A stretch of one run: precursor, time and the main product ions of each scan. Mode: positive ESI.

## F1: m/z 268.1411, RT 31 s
86.093 = 10%
110.032 = 15%
119.035 = 4%
121.064 = 6%
132.101 = 10%
136.063 = 6%
137.045 = 100%
138.046 = 18%
139.051 = 6%
141.066 = 6%
152.056 = 14%
153.050 = 8%
154.041 = 7%
183.139 = 6%
211.106 = 10%

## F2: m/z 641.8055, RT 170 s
81.031 = 11%
86.060 = 8%
86.100 = 9%
137.137 = 8%
143.115 = 34%
171.078 = 33%
171.110 = 10%
204.087 = 11%
268.145 = 8%
276.124 = 10%
308.892 = 8%
328.651 = 11%
341.188 = 11%
358.282 = 10%
358.858 = 10%
400.708 = 10%
432.210 = 13%
438.194 = 10%
471.712 = 15%
472.221 = 17%
472.718 = 19%
475.725 = 11%
480.053 = 9%
494.339 = 8%
533.681 = 13%
533.759 = 10%
549.288 = 11%
556.204 = 9%
556.754 = 100%
557.258 = 18%
557.772 = 12%
558.280 = 10%
558.776 = 9%
608.028 = 10%
632.783 = 10%
641.815 = 10%

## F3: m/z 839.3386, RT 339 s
100.955 = 13%
168.033 = 11%
262.134 = 10%
265.249 = 11%
294.044 = 14%
308.716 = 11%
339.957 = 20%
342.414 = 16%
383.016 = 15%
390.094 = 14%
390.707 = 14%
409.193 = 13%
414.391 = 16%
425.135 = 40%
426.139 = 29%
453.169 = 100%
453.219 = 14%
453.979 = 18%
454.172 = 64%
455.399 = 13%
456.185 = 12%
507.064 = 11%
565.965 = 11%
572.062 = 12%
576.975 = 10%
578.518 = 13%
650.795 = 13%
672.990 = 10%
675.080 = 12%
681.214 = 12%
702.752 = 12%
703.000 = 14%
704.988 = 12%
717.116 = 15%
730.003 = 11%
761.431 = 11%

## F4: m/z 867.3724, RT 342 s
132.984 = 9%
287.101 = 9%
336.977 = 8%
357.203 = 11%
383.215 = 11%
417.245 = 8%
435.087 = 8%
439.064 = 13%
439.201 = 9%
442.118 = 8%
452.021 = 9%
453.167 = 100%
454.173 = 15%
455.176 = 20%
455.247 = 10%
456.151 = 8%
458.161 = 9%
510.198 = 8%
512.000 = 10%
540.854 = 9%
544.165 = 7%
553.825 = 10%
565.152 = 8%
575.515 = 8%
575.973 = 8%
582.901 = 9%
632.802 = 8%
645.774 = 7%
673.098 = 7%
674.130 = 10%
674.801 = 10%
678.980 = 8%
733.277 = 8%
741.861 = 7%
781.223 = 9%
848.409 = 7%

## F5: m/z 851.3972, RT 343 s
131.920 = 8%
136.122 = 8%
263.953 = 8%
272.128 = 6%
281.144 = 7%
281.934 = 6%
355.177 = 9%
373.076 = 8%
409.152 = 7%
415.219 = 9%
433.703 = 6%
437.084 = 6%
437.195 = 100%
438.119 = 7%
438.199 = 18%
438.238 = 10%
439.204 = 10%
440.203 = 8%
455.205 = 6%
456.215 = 6%
498.995 = 5%
526.039 = 6%
541.160 = 7%
603.526 = 7%
625.105 = 9%
663.023 = 5%
669.144 = 6%
678.162 = 6%
709.398 = 7%
722.690 = 6%
729.042 = 6%
735.141 = 7%
736.646 = 7%
753.122 = 8%
808.005 = 7%
809.828 = 6%

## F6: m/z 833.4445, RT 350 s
135.004 = 5%
184.074 = 16%
192.973 = 5%
213.011 = 8%
265.275 = 5%
311.963 = 7%
315.964 = 5%
334.718 = 6%
337.178 = 5%
409.164 = 6%
421.234 = 5%
426.173 = 6%
437.195 = 100%
438.198 = 33%
439.200 = 11%
441.204 = 5%
446.964 = 5%
453.154 = 6%
453.188 = 5%
495.157 = 6%
504.342 = 5%
539.907 = 5%
575.515 = 5%
596.063 = 5%
598.837 = 5%
598.993 = 5%
616.986 = 5%
652.592 = 5%
654.182 = 7%
671.130 = 6%
673.940 = 5%
688.644 = 5%
704.968 = 5%
755.060 = 5%
755.383 = 5%
770.013 = 5%

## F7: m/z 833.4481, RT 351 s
145.023 = 4%
162.051 = 5%
176.069 = 7%
184.076 = 11%
187.071 = 6%
275.117 = 6%
281.057 = 5%
283.027 = 5%
310.056 = 5%
341.995 = 4%
420.252 = 6%
422.235 = 5%
423.195 = 6%
436.137 = 7%
437.195 = 100%
438.199 = 27%
438.251 = 7%
439.200 = 6%
439.873 = 4%
440.198 = 5%
440.826 = 4%
551.125 = 6%
577.707 = 5%
628.964 = 5%
633.158 = 5%
634.965 = 4%
658.991 = 5%
661.004 = 4%
665.904 = 5%
677.733 = 5%
689.641 = 5%
690.889 = 5%
732.848 = 7%
743.049 = 5%
747.950 = 4%
775.523 = 7%

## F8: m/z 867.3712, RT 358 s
453.168 = 100%
454.172 = 25%
455.171 = 13%
456.172 = 3%

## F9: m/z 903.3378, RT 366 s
277.072 = 8%
306.816 = 9%
318.003 = 9%
325.003 = 8%
338.112 = 12%
370.152 = 11%
372.001 = 8%
415.214 = 8%
416.210 = 10%
437.196 = 14%
437.254 = 8%
471.173 = 20%
475.737 = 10%
489.001 = 11%
489.138 = 100%
490.140 = 33%
491.136 = 53%
492.141 = 9%
495.152 = 10%
496.396 = 8%
498.005 = 8%
503.110 = 8%
507.143 = 19%
510.148 = 8%
521.721 = 9%
550.023 = 10%
569.109 = 11%
627.535 = 12%
704.651 = 8%
729.229 = 10%
749.058 = 8%
758.231 = 9%
777.183 = 11%
784.154 = 11%
810.783 = 8%
867.314 = 9%

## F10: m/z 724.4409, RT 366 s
111.066 = 8%
119.084 = 19%
160.036 = 11%
168.933 = 12%
171.100 = 16%
184.065 = 9%
191.051 = 8%
263.130 = 8%
276.913 = 10%
296.230 = 11%
308.231 = 8%
313.172 = 8%
313.321 = 28%
317.156 = 15%
334.725 = 8%
338.262 = 12%
386.092 = 9%
416.028 = 10%
437.191 = 100%
438.197 = 50%
438.252 = 8%
438.531 = 11%
439.203 = 17%
440.202 = 11%
442.444 = 8%
513.121 = 12%
529.107 = 11%
565.199 = 8%
603.223 = 10%
618.117 = 10%
642.263 = 11%
649.037 = 10%
657.119 = 12%
660.195 = 9%
687.282 = 9%
694.037 = 9%

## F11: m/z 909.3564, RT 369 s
119.089 = 13%
169.047 = 15%
176.058 = 13%
190.787 = 10%
274.092 = 13%
283.023 = 11%
349.725 = 12%
430.287 = 13%
437.193 = 100%
437.256 = 11%
438.007 = 10%
438.197 = 50%
438.823 = 10%
439.206 = 36%
453.171 = 12%
456.257 = 11%
491.138 = 29%
492.135 = 14%
493.367 = 13%
495.156 = 32%
496.162 = 20%
497.154 = 11%
499.031 = 10%
499.162 = 35%
499.197 = 18%
500.164 = 12%
566.873 = 14%
609.180 = 12%
641.216 = 11%
705.713 = 15%
718.337 = 12%
737.429 = 12%
748.052 = 11%
807.036 = 13%
833.067 = 10%
855.239 = 10%

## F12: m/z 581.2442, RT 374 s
114.097 = 13%
120.079 = 11%
145.049 = 11%
151.006 = 10%
158.013 = 10%
165.109 = 8%
167.024 = 10%
167.096 = 7%
168.035 = 12%
170.106 = 8%
181.143 = 12%
184.079 = 7%
209.132 = 9%
223.881 = 8%
238.960 = 8%
247.770 = 8%
251.202 = 15%
285.238 = 7%
292.145 = 9%
321.016 = 8%
354.855 = 11%
382.072 = 10%
408.002 = 7%
408.967 = 10%
416.851 = 9%
437.196 = 100%
437.256 = 10%
438.196 = 30%
439.193 = 8%
440.803 = 8%
444.890 = 7%
447.161 = 7%
492.105 = 9%
520.206 = 12%
520.319 = 8%
543.029 = 9%

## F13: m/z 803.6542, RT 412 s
98.982 = 16%
159.981 = 19%
163.144 = 13%
163.167 = 18%
164.149 = 12%
176.060 = 13%
184.073 = 100%
185.079 = 18%
238.969 = 23%
262.923 = 12%
279.154 = 13%
310.308 = 12%
367.026 = 19%
368.242 = 14%
462.289 = 10%
478.816 = 17%
479.238 = 13%
479.352 = 11%
519.322 = 13%
529.981 = 12%
567.682 = 16%
569.958 = 17%
573.704 = 12%
577.538 = 12%
590.586 = 18%
603.525 = 12%
659.419 = 14%
661.617 = 13%
664.251 = 14%
669.297 = 12%
687.616 = 11%
721.087 = 14%
748.307 = 13%
763.072 = 12%
783.575 = 12%
790.573 = 13%

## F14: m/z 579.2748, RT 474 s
72.098 = 10%
80.941 = 8%
98.982 = 8%
119.083 = 9%
184.072 = 9%
189.088 = 17%
226.090 = 9%
241.174 = 7%
260.178 = 9%
268.252 = 8%
295.207 = 7%
297.778 = 7%
309.195 = 8%
313.273 = 8%
333.207 = 7%
342.152 = 9%
351.108 = 6%
407.179 = 6%
421.401 = 8%
436.281 = 8%
448.216 = 7%
467.183 = 9%
483.250 = 7%
485.048 = 7%
490.311 = 7%
504.310 = 10%
506.366 = 7%
517.330 = 7%
519.281 = 9%
559.302 = 7%
561.279 = 8%
562.267 = 7%
565.799 = 8%
576.409 = 12%
577.433 = 7%
579.277 = 100%

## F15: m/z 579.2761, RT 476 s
107.078 = 9%
119.085 = 18%
120.089 = 11%
129.052 = 11%
134.091 = 12%
135.117 = 8%
164.929 = 10%
182.104 = 7%
227.165 = 13%
256.109 = 7%
279.117 = 10%
283.264 = 10%
310.038 = 8%
321.326 = 9%
338.357 = 10%
347.201 = 8%
379.314 = 9%
389.239 = 10%
398.700 = 8%
418.204 = 9%
439.355 = 10%
445.200 = 8%
501.373 = 9%
517.344 = 8%
524.217 = 10%
540.373 = 8%
561.257 = 15%
563.333 = 11%
575.422 = 8%
575.519 = 8%
576.409 = 8%
576.493 = 8%
577.323 = 9%
577.415 = 9%
577.529 = 23%
579.277 = 100%

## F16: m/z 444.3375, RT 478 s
107.047 = 8%
121.093 = 15%
125.001 = 15%
127.103 = 8%
166.103 = 10%
171.084 = 8%
184.075 = 11%
184.100 = 13%
205.106 = 10%
218.976 = 14%
227.128 = 6%
260.171 = 7%
261.137 = 11%
271.200 = 7%
296.290 = 11%
301.117 = 8%
301.200 = 20%
322.020 = 10%
341.196 = 8%
366.447 = 8%
367.360 = 6%
383.288 = 14%
396.456 = 5%
408.206 = 11%
440.851 = 9%
442.389 = 11%
444.335 = 100%

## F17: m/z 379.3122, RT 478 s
83.079 = 18%
107.059 = 16%
122.053 = 13%
124.998 = 22%
165.061 = 10%
171.120 = 10%
180.904 = 11%
182.085 = 31%
183.084 = 15%
184.069 = 14%
195.122 = 8%
203.121 = 19%
239.079 = 9%
239.125 = 7%
264.263 = 13%
264.307 = 9%
265.277 = 13%
290.207 = 11%
316.119 = 13%
318.310 = 13%
332.205 = 9%
364.201 = 10%
376.222 = 8%
379.314 = 100%

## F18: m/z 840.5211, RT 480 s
98.054 = 9%
109.101 = 12%
129.072 = 8%
139.947 = 10%
146.980 = 14%
184.072 = 100%
185.076 = 9%
190.021 = 10%
260.103 = 10%
263.058 = 8%
265.246 = 9%
504.336 = 9%
543.523 = 8%
569.264 = 9%
577.516 = 21%
578.542 = 11%
579.528 = 29%
580.522 = 10%
599.493 = 17%
600.510 = 8%
602.533 = 10%
614.478 = 10%
619.930 = 10%
657.622 = 8%
665.644 = 10%
667.492 = 10%
694.528 = 10%
701.597 = 18%
703.009 = 9%
715.571 = 8%
723.497 = 12%
724.503 = 9%
782.569 = 14%
783.568 = 21%
836.688 = 11%
837.695 = 8%

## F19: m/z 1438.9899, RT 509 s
86.093 = 4%
184.068 = 7%
761.591 = 4%
780.543 = 5%
781.549 = 3%
781.613 = 7%
782.569 = 100%
782.712 = 5%
783.570 = 35%
784.579 = 17%
785.106 = 4%
785.576 = 4%

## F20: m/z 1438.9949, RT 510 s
184.078 = 3%
577.515 = 3%
695.395 = 3%
721.549 = 3%
760.538 = 3%
760.590 = 3%
780.559 = 6%
780.641 = 3%
781.616 = 4%
782.569 = 100%
783.569 = 58%
783.667 = 9%
784.584 = 16%
785.569 = 6%
786.588 = 3%
786.614 = 3%

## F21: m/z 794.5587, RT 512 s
87.910 = 9%
93.066 = 11%
140.066 = 32%
141.068 = 11%
146.977 = 9%
151.111 = 10%
159.115 = 11%
167.106 = 9%
184.073 = 100%
185.071 = 18%
186.083 = 10%
241.196 = 10%
269.233 = 10%
277.215 = 10%
353.280 = 11%
355.282 = 11%
495.409 = 30%
503.352 = 10%
535.428 = 20%
535.456 = 12%
536.447 = 23%
605.551 = 19%
606.556 = 28%
613.587 = 9%
617.516 = 22%
618.515 = 15%
636.536 = 15%
651.531 = 30%
652.538 = 14%
655.560 = 14%
707.398 = 10%
734.581 = 9%
735.519 = 12%
738.545 = 10%
782.570 = 14%
790.552 = 10%

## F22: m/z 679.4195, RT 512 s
80.979 = 2%
84.094 = 2%
107.096 = 2%
130.059 = 2%
163.109 = 3%
184.072 = 12%
211.152 = 2%
219.168 = 2%
260.858 = 2%
267.133 = 4%
268.127 = 5%
286.129 = 3%
303.167 = 2%
323.187 = 3%
324.189 = 5%
326.219 = 3%
363.099 = 2%
400.274 = 2%
416.176 = 3%
417.178 = 3%
434.210 = 2%
438.123 = 2%
452.262 = 2%
472.245 = 4%
491.250 = 2%
493.288 = 3%
495.723 = 3%
517.344 = 2%
528.315 = 2%
537.491 = 11%
537.573 = 3%
538.489 = 4%
643.423 = 3%
673.578 = 2%
677.426 = 2%
679.418 = 100%

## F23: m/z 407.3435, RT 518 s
83.078 = 5%
86.098 = 4%
93.034 = 4%
103.053 = 4%
121.023 = 4%
132.976 = 4%
136.082 = 5%
147.115 = 3%
157.000 = 4%
161.109 = 4%
161.134 = 3%
163.015 = 4%
168.068 = 3%
170.079 = 5%
175.015 = 3%
178.137 = 4%
181.059 = 4%
181.105 = 4%
182.082 = 17%
183.071 = 5%
184.072 = 4%
186.069 = 5%
195.086 = 4%
195.121 = 3%
196.095 = 5%
235.176 = 5%
237.999 = 3%
251.154 = 4%
263.310 = 4%
283.029 = 5%
284.014 = 4%
293.199 = 4%
303.766 = 3%
359.347 = 3%
384.659 = 3%
407.342 = 100%

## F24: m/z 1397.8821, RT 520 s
184.073 = 9%
537.493 = 4%
575.099 = 4%
576.501 = 4%
655.656 = 4%
717.594 = 5%
718.516 = 5%
725.545 = 5%
731.598 = 4%
738.496 = 4%
742.623 = 6%
749.378 = 4%
756.550 = 6%
757.556 = 9%
758.565 = 9%
758.610 = 5%
759.574 = 4%
760.503 = 4%
760.582 = 100%
760.667 = 7%
760.745 = 5%
761.589 = 34%
761.668 = 8%
761.774 = 4%
762.597 = 11%
763.585 = 6%
763.628 = 5%
765.111 = 6%
766.540 = 6%
781.610 = 4%
782.562 = 6%
784.595 = 5%
810.595 = 4%
832.548 = 4%
851.673 = 5%
902.208 = 5%

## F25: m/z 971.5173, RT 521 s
86.993 = 15%
184.071 = 16%
254.111 = 13%
274.092 = 12%
296.839 = 14%
325.153 = 15%
331.185 = 15%
332.213 = 11%
333.163 = 19%
333.250 = 13%
334.169 = 12%
335.092 = 13%
335.222 = 100%
336.178 = 17%
336.219 = 54%
337.107 = 19%
337.272 = 16%
338.105 = 12%
339.188 = 18%
504.364 = 12%
637.317 = 15%
659.289 = 64%
660.290 = 41%
677.302 = 13%
694.325 = 14%
723.518 = 12%
760.564 = 12%
768.572 = 11%
783.568 = 40%
784.565 = 13%
798.367 = 13%
808.582 = 13%
839.682 = 12%
891.671 = 12%
932.461 = 16%
969.766 = 12%

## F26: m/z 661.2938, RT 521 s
87.904 = 5%
135.006 = 7%
136.059 = 8%
138.054 = 8%
140.062 = 9%
144.081 = 6%
172.121 = 8%
210.070 = 6%
244.203 = 6%
264.272 = 9%
267.127 = 7%
272.163 = 6%
281.257 = 8%
286.068 = 6%
330.259 = 7%
335.218 = 7%
336.185 = 9%
465.929 = 6%
475.780 = 8%
499.554 = 8%
519.360 = 6%
530.397 = 6%
551.324 = 8%
580.891 = 9%
601.388 = 7%
629.690 = 6%
638.419 = 6%
640.626 = 6%
646.471 = 6%
658.515 = 6%
658.602 = 6%
659.285 = 100%
659.454 = 9%
659.663 = 6%
659.735 = 8%
661.285 = 32%

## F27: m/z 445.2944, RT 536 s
103.054 = 13%
109.062 = 22%
121.098 = 10%
145.097 = 9%
149.121 = 8%
169.099 = 9%
172.917 = 8%
181.046 = 8%
183.058 = 10%
211.124 = 9%
213.130 = 7%
216.083 = 9%
216.136 = 9%
233.002 = 8%
239.123 = 17%
245.027 = 13%
278.116 = 6%
294.198 = 8%
299.193 = 8%
310.228 = 7%
313.204 = 9%
320.148 = 9%
333.168 = 9%
351.299 = 7%
356.163 = 8%
360.227 = 11%
369.201 = 8%
370.347 = 9%
383.281 = 10%
389.235 = 25%
389.318 = 6%
390.239 = 9%
401.309 = 7%
428.388 = 8%
442.993 = 9%
445.294 = 100%

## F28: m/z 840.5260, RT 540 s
86.092 = 8%
105.106 = 7%
132.011 = 8%
146.977 = 8%
160.895 = 7%
164.988 = 8%
168.066 = 9%
184.073 = 100%
184.119 = 8%
185.067 = 7%
247.250 = 7%
305.975 = 9%
324.032 = 8%
366.325 = 7%
367.292 = 8%
398.303 = 7%
402.356 = 8%
577.514 = 26%
579.535 = 11%
599.500 = 9%
603.528 = 7%
651.598 = 10%
655.560 = 10%
659.590 = 8%
700.608 = 7%
704.481 = 7%
723.492 = 13%
761.485 = 7%
779.461 = 9%
781.544 = 7%
781.596 = 7%
782.566 = 15%
783.577 = 14%
784.577 = 12%
837.591 = 18%
838.661 = 9%

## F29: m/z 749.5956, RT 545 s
146.981 = 3%
184.073 = 100%
185.078 = 4%
267.261 = 3%
604.540 = 5%
605.552 = 29%
606.555 = 23%
607.557 = 4%
746.605 = 4%

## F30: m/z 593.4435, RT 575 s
89.060 = 15%
99.110 = 10%
133.085 = 25%
134.092 = 13%
138.030 = 11%
175.094 = 13%
176.794 = 12%
184.065 = 13%
188.106 = 18%
221.141 = 10%
223.126 = 11%
223.792 = 9%
252.157 = 9%
265.165 = 29%
281.233 = 10%
283.170 = 11%
309.314 = 9%
310.314 = 20%
326.075 = 9%
327.338 = 12%
328.341 = 10%
331.217 = 11%
355.195 = 12%
367.148 = 10%
379.229 = 13%
411.374 = 10%
447.400 = 10%
479.286 = 11%
480.266 = 9%
515.365 = 10%
576.516 = 9%
583.544 = 11%
587.416 = 11%
590.408 = 15%
591.387 = 100%
591.570 = 9%

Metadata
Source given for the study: Homo sapiens
Mass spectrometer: maXis
Preparation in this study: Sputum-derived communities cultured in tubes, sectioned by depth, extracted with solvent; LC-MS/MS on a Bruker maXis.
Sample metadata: material: sputum culture section
Data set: 3D WinCF Tubes
